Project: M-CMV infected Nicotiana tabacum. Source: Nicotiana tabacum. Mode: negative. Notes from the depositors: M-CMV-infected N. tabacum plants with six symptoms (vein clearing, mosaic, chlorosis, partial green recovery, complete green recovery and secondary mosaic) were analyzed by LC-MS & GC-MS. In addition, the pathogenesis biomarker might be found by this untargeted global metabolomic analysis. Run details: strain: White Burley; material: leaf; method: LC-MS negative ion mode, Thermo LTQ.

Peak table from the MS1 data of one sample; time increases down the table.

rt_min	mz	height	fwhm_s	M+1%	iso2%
3.22	674.9	4.8e2	7	-	-
3.22	399.2	4.5e2	5	-	-
3.22	335.1	4.4e2	4	-	-
3.22	459.0	4.4e2	3	-	-
3.22	272.4	4.3e2	3	-	-
3.23	571.2	1.0e3	5	-	-
3.23	742.3	7.0e2	3	46	-
3.23	573.3	6.8e2	6	44	-
3.23	572.2	6.6e2	7	-	-
3.23	238.3	4.7e2	6	-	-
3.23	334.2	4.6e2	3	-	-
3.23	477.2	4.1e2	9	-	-
3.24	598.1	2.1e3	6	40	21
3.24	720.4	1.3e3	3	70	21
3.24	557.3	9.5e2	3	-	-
3.24	612.3	4.7e2	3	-	-
3.25	204.3	7.0e2	3	-	-
3.25	615.0	5.7e2	5	-	-
3.25	349.0	5.5e2	7	-	-
3.25	798.2	4.1e2	3	-	-
3.26	413.2	3.2e3	4	28	-
3.26	731.1	1.9e3	3	39	-
3.26	585.0	1.1e3	3	34	-
3.26	451.2	6.2e2	5	-	-
3.26	641.6	5.2e2	5	-	-
3.26	523.1	4.6e2	4	-	-
3.26	603.4	4.3e2	9	-	-
3.26	144.2	1.6e3	9	-	-
3.26	684.4	5.2e2	8	-	-
3.26	685.4	4.4e2	6	-	-
3.26	459.4	4.3e2	4	49	-
3.27	907.2	1.1e3	3	52	-
3.27	434.3	5.9e2	4	-	-
3.27	404.2	4.4e2	6	-	-
3.27	236.1	4.2e2	3	-	-
3.27	456.4	4.1e2	4	-	-
3.28	147.0	3.3e3	206	-	-
3.28	403.1	7.1e2	4	-	-
3.28	556.5	4.5e2	4	-	-
3.28	356.5	4.4e2	4	-	-
